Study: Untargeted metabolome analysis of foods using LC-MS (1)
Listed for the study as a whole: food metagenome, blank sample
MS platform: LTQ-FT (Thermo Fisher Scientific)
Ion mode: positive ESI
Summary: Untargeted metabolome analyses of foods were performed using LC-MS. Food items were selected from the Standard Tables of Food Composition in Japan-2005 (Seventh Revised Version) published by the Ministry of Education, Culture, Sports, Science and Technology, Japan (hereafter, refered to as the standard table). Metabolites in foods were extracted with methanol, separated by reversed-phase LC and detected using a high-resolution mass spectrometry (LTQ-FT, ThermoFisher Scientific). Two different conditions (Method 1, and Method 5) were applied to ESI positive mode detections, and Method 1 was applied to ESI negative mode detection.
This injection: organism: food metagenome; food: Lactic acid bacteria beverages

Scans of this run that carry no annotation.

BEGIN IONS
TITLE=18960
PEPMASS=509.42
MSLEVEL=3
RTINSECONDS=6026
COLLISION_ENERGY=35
177.019 7
179.253 1
182.867 8
221.061 4
223.228 2
224.850 1
226.889 8
228.398 1
265.096 3
271.117 11
283.146 4
286.856 2
309.323 7
314.973 35
327.230 100
375.129 3
377.407 3
405.157 2
421.403 9
446.713 3
465.163 12
491.148 4
END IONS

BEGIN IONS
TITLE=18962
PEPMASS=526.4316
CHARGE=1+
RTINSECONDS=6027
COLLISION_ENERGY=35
182.905 2
221.056 4
271.136 1
314.799 4
327.266 5
421.086 1
451.416 1
466.204 2
477.210 4
491.087 3
508.841 19
509.443 100
END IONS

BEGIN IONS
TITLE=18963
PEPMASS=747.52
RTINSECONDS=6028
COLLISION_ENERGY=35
357.337 18
435.695 7
445.274 5
485.279 4
492.947 7
507.366 5
529.618 13
547.429 6
548.342 8
611.887 19
658.219 15
663.502 100
684.517 14
688.351 15
698.857 4
712.524 3
729.071 27
END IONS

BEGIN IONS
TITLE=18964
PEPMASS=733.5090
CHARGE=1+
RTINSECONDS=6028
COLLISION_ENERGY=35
197.038 10
308.888 9
507.260 10
508.310 8
545.764 7
562.416 8
611.162 27
612.542 9
663.279 13
670.581 6
678.751 8
684.242 6
691.744 27
696.431 25
697.491 8
705.695 23
714.794 69
715.407 16
716.379 100
END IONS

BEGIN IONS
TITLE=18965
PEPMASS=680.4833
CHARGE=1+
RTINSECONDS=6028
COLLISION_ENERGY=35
313.121 16
357.305 32
429.671 14
479.989 17
483.654 28
506.221 14
526.226 49
546.399 41
557.210 20
560.225 14
585.787 20
613.770 12
624.579 30
626.568 19
627.314 16
630.461 33
631.488 33
633.488 22
649.440 20
661.540 13
662.595 100
663.343 52
END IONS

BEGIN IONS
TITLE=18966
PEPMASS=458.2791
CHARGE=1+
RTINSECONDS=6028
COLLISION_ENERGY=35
158.968 6
173.121 5
193.896 9
206.099 6
258.019 7
293.139 5
353.925 6
369.243 13
379.906 8
389.439 7
390.893 10
398.251 9
405.117 6
408.950 31
413.250 6
416.245 9
423.053 19
427.088 36
431.217 6
439.335 57
440.330 100
441.266 66
END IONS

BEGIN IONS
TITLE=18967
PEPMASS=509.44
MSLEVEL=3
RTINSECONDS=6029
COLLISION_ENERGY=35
177.041 12
182.920 3
195.170 2
221.120 9
226.752 5
239.195 8
263.065 1
265.108 4
271.066 15
283.141 3
287.032 3
301.379 3
309.146 8
314.999 22
327.219 100
347.280 2
358.945 1
403.130 5
421.423 14
432.990 1
455.605 2
465.481 8
END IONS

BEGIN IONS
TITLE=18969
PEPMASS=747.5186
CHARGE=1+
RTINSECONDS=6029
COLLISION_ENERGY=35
309.095 10
353.258 10
387.335 10
507.139 15
508.181 21
518.314 9
519.983 9
568.293 29
572.744 13
583.601 10
599.493 14
612.213 57
613.289 11
622.856 17
663.423 100
677.540 11
678.163 10
685.693 12
687.333 20
701.406 13
729.441 59
730.483 61
END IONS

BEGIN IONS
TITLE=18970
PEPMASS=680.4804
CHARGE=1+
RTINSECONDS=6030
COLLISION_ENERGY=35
208.205 12
349.209 8
371.732 10
414.217 16
451.339 23
461.926 23
463.299 13
465.388 12
491.560 21
498.136 22
564.911 41
618.890 49
627.452 10
644.967 24
663.082 100
663.817 24
END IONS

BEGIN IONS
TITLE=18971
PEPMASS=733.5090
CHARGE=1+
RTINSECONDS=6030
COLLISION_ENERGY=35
253.315 4
264.832 4
336.160 4
355.407 6
381.209 7
383.386 9
417.190 4
427.433 4
507.279 15
610.008 9
611.213 42
612.137 48
665.484 4
668.457 7
669.503 9
672.830 4
674.727 4
687.606 5
696.760 6
699.833 8
715.224 100
716.337 69
END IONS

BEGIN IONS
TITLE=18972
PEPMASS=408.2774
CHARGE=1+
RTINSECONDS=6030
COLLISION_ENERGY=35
122.841 6
143.053 7
158.837 2
188.981 5
242.977 3
281.701 3
289.943 6
303.298 4
311.366 9
317.017 3
325.187 11
337.249 3
341.108 16
348.180 2
355.332 6
359.157 13
362.185 21
363.311 16
373.003 21
375.428 6
377.306 100
391.147 14
END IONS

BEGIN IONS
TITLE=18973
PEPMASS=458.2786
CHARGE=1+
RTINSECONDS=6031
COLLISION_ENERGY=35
134.904 26
163.162 17
225.150 22
243.028 23
247.314 25
269.272 15
277.345 22
303.055 33
315.322 16
353.058 26
398.425 22
405.203 55
408.355 48
409.197 41
411.368 34
421.910 37
423.141 40
426.375 23
427.146 18
439.517 100
440.268 72
441.103 83
END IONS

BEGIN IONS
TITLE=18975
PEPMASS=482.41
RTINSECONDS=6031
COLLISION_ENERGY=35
283.188 4
415.480 1
432.829 2
451.306 1
465.249 100
END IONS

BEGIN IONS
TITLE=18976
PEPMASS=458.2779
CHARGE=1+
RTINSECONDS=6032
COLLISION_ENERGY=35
290.140 12
313.919 6
314.827 7
379.165 40
409.264 10
439.771 96
440.673 100
441.428 6
END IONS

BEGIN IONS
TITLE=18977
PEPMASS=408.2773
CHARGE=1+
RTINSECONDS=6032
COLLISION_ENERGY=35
164.928 11
187.133 15
188.880 5
191.048 6
217.123 14
226.751 6
249.144 10
252.864 10
254.303 9
265.173 8
275.252 9
286.735 14
318.191 22
320.386 11
324.835 13
327.059 6
337.233 5
357.203 12
359.011 28
377.233 100
390.214 32
391.187 15
END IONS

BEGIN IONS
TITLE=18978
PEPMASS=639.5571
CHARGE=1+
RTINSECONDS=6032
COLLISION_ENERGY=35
289.304 13
370.359 13
371.337 25
373.316 14
386.956 19
389.351 34
390.188 20
392.104 24
407.198 24
408.039 32
425.315 19
515.372 15
585.860 11
592.500 19
594.633 15
595.485 14
605.582 19
611.901 61
612.678 14
621.476 43
622.362 100
623.120 27
END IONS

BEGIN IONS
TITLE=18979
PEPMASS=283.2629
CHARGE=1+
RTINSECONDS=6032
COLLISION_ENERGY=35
94.891 7
96.939 5
107.103 3
109.095 7
114.976 9
120.932 6
123.136 4
134.979 10
141.058 3
149.103 3
163.177 7
165.157 4
193.148 5
210.983 3
213.131 10
224.980 3
239.201 3
241.076 4
241.838 6
247.243 24
248.130 5
265.198 100
END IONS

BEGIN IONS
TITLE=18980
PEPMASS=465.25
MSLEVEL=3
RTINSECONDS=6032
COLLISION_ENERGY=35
133.047 2
176.867 16
184.930 4
195.109 11
220.829 13
239.329 32
271.035 39
283.212 100
315.275 27
376.826 4
END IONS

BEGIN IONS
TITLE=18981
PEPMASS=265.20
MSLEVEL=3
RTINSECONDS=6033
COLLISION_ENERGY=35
80.957 3
96.896 6
108.933 14
121.047 3
122.811 4
125.049 1
129.063 3
133.229 3
136.990 3
139.145 3
151.223 1
163.197 4
165.019 10
183.066 15
204.874 9
207.014 1
208.680 6
221.204 13
222.934 2
237.219 2
247.162 100
247.939 3
END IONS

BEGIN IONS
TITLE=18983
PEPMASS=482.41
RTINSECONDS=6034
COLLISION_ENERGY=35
271.076 2
283.207 3
465.252 100
END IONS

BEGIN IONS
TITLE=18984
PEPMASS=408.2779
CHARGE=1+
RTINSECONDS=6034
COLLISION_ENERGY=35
137.044 4
144.081 4
148.958 9
195.109 4
241.865 5
248.900 3
281.347 4
282.221 11
285.967 3
287.887 3
288.932 6
301.103 8
323.381 6
341.322 20
343.207 6
348.191 4
358.981 15
377.198 100
379.054 3
380.797 7
390.237 30
390.937 28
END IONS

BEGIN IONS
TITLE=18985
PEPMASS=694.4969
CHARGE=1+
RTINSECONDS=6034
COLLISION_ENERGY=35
607.280 4
608.467 4
645.398 2
646.176 1
663.357 33
664.437 100
677.591 2
END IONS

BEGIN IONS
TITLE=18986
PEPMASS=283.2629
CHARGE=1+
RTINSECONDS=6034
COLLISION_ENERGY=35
88.895 2
93.109 3
94.947 5
96.976 6
107.068 2
108.966 16
120.974 11
123.083 2
124.970 2
135.172 14
149.175 7
151.107 5
162.982 4
165.147 4
166.947 2
181.208 3
185.122 6
207.193 4
236.216 3
239.236 6
241.040 7
265.208 100
END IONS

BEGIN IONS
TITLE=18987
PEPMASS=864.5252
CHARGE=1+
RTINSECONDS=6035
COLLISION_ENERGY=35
375.405 3
445.239 3
477.393 3
639.240 2
655.003 5
679.871 19
743.332 36
820.270 7
820.922 10
845.919 1
847.411 100
END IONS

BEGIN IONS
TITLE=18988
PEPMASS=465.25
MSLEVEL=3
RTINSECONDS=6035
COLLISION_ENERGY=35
133.195 2
140.786 2
177.031 15
183.135 3
221.073 1
226.259 2
226.902 9
239.167 3
243.345 2
265.115 2
271.032 28
283.203 100
295.376 2
315.270 8
377.393 7
403.016 2
421.592 2
429.818 1
446.292 7
447.197 2
END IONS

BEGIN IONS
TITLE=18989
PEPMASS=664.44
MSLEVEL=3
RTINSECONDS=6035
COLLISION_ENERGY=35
495.173 1
496.413 5
551.090 4
552.400 43
607.343 7
608.383 100
645.794 2
END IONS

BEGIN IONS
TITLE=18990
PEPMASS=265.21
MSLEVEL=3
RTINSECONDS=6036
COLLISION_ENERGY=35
107.100 15
109.157 17
146.990 22
152.839 12
159.240 27
171.395 7
183.132 39
191.317 23
201.135 14
207.259 6
247.171 100
247.790 14
END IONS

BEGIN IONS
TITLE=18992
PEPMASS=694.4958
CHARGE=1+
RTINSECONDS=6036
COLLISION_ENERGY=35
607.461 6
663.404 100
676.572 1
677.518 1
END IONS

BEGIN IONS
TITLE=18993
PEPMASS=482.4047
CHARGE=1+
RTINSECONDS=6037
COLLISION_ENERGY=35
271.173 1
283.283 5
440.540 1
451.219 1
465.265 100
END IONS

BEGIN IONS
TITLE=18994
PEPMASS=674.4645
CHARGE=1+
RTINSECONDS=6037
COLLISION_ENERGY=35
339.139 9
379.311 7
467.460 6
503.319 8
510.602 8
520.722 4
522.038 5
524.256 7
526.390 5
527.311 6
545.092 100
583.264 12
598.525 4
600.981 98
606.430 6
628.163 6
637.828 4
638.882 9
639.770 6
655.745 26
656.771 46
657.372 39
END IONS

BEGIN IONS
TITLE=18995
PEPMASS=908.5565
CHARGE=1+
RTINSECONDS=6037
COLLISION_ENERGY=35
253.150 5
329.364 16
337.375 7
353.167 6
373.142 6
415.278 7
463.456 7
477.178 12
480.472 4
549.134 4
611.650 8
627.832 5
653.685 8
683.236 13
699.629 5
741.346 4
743.817 10
787.358 61
852.840 7
871.911 5
890.781 19
891.456 100
END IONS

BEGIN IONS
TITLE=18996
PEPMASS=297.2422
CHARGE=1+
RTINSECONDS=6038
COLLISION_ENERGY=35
96.873 2
125.090 3
135.176 2
139.010 6
169.083 2
171.152 2
182.954 2
196.970 5
201.046 2
206.999 2
210.981 9
223.222 2
224.953 2
237.279 4
239.137 17
253.233 2
255.182 2
261.231 2
279.258 100
END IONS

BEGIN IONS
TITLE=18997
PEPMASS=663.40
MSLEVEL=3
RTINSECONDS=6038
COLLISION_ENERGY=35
495.291 6
551.373 47
607.417 100
END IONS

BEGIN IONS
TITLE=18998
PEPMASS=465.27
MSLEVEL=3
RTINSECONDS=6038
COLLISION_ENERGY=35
133.123 3
177.067 13
182.929 13
195.133 7
218.890 1
226.603 1
227.206 2
243.120 3
265.074 13
271.110 26
273.051 1
283.092 100
314.947 15
333.111 3
377.390 5
389.183 3
421.044 7
421.651 2
END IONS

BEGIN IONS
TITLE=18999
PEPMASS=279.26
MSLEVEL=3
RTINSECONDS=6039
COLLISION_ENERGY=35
85.135 6
91.127 8
93.053 9
94.943 8
118.797 6
121.100 9
122.954 16
133.103 10
134.980 17
162.966 7
168.946 31
196.473 5
197.157 14
201.128 9
209.358 12
221.175 85
223.277 18
232.712 5
234.264 7
237.072 15
243.131 29
261.239 100
END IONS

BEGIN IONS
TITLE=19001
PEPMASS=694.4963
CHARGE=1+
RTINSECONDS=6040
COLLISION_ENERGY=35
509.212 1
607.595 6
663.440 100
675.721 1
END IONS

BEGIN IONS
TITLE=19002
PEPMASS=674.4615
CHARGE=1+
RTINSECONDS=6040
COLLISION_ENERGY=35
268.231 6
287.084 6
337.399 5
342.774 4
443.367 4
462.182 7
488.340 4
488.958 16
495.417 4
527.283 11
545.076 76
583.274 6
596.474 3
600.742 65
601.489 11
607.120 4
624.783 9
637.795 4
639.341 24
643.228 4
655.684 33
657.038 100
END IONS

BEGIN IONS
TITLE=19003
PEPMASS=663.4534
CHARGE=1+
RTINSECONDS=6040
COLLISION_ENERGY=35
463.401 1
471.009 1
495.235 2
496.480 2
551.421 20
552.400 48
605.543 1
607.367 38
608.460 100
632.299 1
646.596 2
647.461 1
663.448 2
END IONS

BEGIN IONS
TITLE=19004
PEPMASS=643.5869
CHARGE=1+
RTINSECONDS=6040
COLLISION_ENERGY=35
237.157 7
247.091 6
267.138 8
403.248 8
433.166 6
451.250 9
457.334 10
458.691 10
507.136 8
508.031 6
521.492 9
525.869 12
554.030 7
563.655 6
580.249 6
581.605 7
583.340 27
594.354 26
608.234 12
612.175 26
625.456 100
626.498 35
END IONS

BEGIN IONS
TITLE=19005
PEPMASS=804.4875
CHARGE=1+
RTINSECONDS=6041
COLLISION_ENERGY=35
312.069 3
335.313 4
357.320 3
373.214 14
375.283 5
402.417 3
498.510 4
523.586 4
595.557 3
655.224 3
663.060 3
683.305 20
699.612 7
714.995 3
728.410 3
734.674 6
743.408 5
769.090 7
771.134 6
786.010 12
786.851 12
787.471 100
END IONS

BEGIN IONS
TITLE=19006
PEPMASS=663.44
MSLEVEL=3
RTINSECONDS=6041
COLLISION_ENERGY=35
495.219 4
551.437 47
607.325 100
607.928 1
END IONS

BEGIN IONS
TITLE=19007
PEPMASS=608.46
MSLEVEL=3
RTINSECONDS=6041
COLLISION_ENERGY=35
495.342 7
496.319 33
551.731 21
552.354 100
END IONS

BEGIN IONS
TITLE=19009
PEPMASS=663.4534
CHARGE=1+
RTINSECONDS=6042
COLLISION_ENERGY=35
495.319 7
551.368 48
607.385 100
645.612 1
END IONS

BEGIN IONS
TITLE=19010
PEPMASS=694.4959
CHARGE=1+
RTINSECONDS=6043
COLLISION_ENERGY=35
607.285 5
663.437 100
676.428 1
677.734 1
END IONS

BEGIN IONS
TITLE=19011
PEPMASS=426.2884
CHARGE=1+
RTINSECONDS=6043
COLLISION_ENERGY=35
145.161 5
205.247 8
215.105 4
263.237 3
273.153 3
281.220 21
300.114 4
301.363 7
302.804 4
338.083 4
339.746 4
344.154 4
353.802 5
363.058 5
365.262 3
376.834 11
380.366 14
385.384 7
395.291 13
407.496 3
408.256 100
409.144 17
END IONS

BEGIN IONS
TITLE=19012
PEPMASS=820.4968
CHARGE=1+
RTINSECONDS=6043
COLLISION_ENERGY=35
309.049 4
373.048 4
399.371 2
416.951 4
420.439 3
463.368 4
477.366 8
507.297 4
566.692 2
595.126 11
611.081 7
653.228 7
655.558 9
697.279 6
699.326 66
715.148 5
784.670 4
788.196 4
788.811 3
801.604 6
802.607 22
803.381 100
END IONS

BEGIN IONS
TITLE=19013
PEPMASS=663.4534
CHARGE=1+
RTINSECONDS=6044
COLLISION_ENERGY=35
495.570 5
496.380 4
502.236 1
551.320 27
552.320 45
607.504 65
608.432 100
622.647 1
645.778 2
646.601 3
647.424 1
END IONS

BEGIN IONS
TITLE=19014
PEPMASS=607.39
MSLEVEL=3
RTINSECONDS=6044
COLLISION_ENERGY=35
495.360 33
551.332 100
END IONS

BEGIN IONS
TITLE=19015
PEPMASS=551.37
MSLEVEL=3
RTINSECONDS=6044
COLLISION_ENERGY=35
439.401 2
495.310 100
END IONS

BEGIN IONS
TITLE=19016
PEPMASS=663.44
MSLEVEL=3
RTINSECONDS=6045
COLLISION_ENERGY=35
495.417 8
501.763 1
551.456 43
607.425 100
END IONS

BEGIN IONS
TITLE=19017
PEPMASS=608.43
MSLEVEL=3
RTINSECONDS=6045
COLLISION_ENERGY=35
490.689 1
495.991 39
496.596 2
551.450 40
552.424 100
END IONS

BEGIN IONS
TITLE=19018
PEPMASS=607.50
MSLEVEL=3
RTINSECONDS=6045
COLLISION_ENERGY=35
495.372 25
551.313 100
END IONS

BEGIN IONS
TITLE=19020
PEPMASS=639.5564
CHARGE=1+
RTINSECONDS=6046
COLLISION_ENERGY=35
218.989 13
237.141 6
249.203 4
301.172 10
359.275 5
371.236 20
373.361 5
384.154 8
387.322 6
388.864 40
407.235 7
430.078 11
435.234 5
439.484 9
520.896 8
565.374 4
567.611 6
571.841 9
593.201 19
611.626 50
621.578 100
622.773 12
END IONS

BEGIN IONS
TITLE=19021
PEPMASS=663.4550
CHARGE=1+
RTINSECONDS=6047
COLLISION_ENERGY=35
495.416 5
551.314 53
605.580 1
607.368 100
619.530 1
END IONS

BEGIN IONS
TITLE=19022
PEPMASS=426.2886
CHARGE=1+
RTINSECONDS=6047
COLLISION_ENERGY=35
146.945 9
163.092 6
207.149 7
243.177 10
254.196 13
261.059 6
268.925 9
281.135 21
282.726 11
339.222 9
352.361 10
360.208 9
377.211 21
379.926 24
381.086 20
391.261 13
394.958 34
398.297 12
407.328 30
408.180 100
409.284 37
417.330 24
END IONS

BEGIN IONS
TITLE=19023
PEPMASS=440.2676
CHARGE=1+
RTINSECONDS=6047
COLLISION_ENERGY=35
159.077 4
169.051 3
219.130 4
225.200 5
255.281 6
277.190 8
299.221 3
310.198 8
328.315 4
339.319 11
353.104 5
353.872 3
370.194 4
371.150 5
372.944 4
391.147 6
404.021 5
405.126 7
407.893 7
409.262 4
422.237 100
423.180 18
END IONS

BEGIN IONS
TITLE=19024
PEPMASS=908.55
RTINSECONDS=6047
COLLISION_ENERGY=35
329.266 5
477.401 7
518.478 2
520.850 6
557.049 3
566.960 4
591.521 2
604.543 4
639.488 2
697.408 2
699.482 4
787.526 13
788.704 3
822.521 2
823.517 3
834.784 3
841.332 6
863.842 4
873.258 4
880.757 4
890.664 10
891.493 100
END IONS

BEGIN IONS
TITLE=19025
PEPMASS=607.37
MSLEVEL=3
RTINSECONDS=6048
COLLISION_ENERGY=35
495.293 41
551.419 100
END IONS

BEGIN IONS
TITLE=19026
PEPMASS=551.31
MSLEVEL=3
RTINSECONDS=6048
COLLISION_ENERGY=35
495.297 100
END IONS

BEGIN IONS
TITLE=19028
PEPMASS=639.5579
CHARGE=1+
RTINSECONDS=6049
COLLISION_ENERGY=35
233.136 3
259.000 6
270.992 3
283.255 4
341.389 3
369.287 19
371.306 30
373.250 7
387.185 8
389.341 36
406.942 23
425.175 3
429.514 5
441.279 5
458.880 3
471.387 3
562.828 6
569.085 6
611.635 33
620.879 11
621.534 100
622.578 6
END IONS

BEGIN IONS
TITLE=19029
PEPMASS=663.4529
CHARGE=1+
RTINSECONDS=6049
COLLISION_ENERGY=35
495.453 6
551.401 51
607.420 100
645.438 2
END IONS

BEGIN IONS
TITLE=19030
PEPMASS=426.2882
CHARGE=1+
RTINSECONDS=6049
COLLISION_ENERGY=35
130.921 9
152.885 9
245.026 8
253.229 22
264.931 20
332.245 17
336.236 15
337.206 9
344.151 13
349.357 11
355.403 13
359.195 11
363.296 18
377.230 31
380.085 19
382.256 13
389.073 13
389.997 10
391.001 13
395.457 31
408.381 100
409.488 11
END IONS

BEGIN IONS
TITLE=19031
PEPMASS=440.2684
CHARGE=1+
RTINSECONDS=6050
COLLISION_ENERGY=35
140.921 5
147.132 6
189.046 16
192.956 7
213.007 13
223.279 7
227.175 8
245.287 13
252.949 9
257.217 10
276.981 14
313.366 11
333.710 5
357.148 10
384.395 8
387.187 31
393.859 7
394.461 17
396.472 6
405.081 7
422.042 100
423.475 9
END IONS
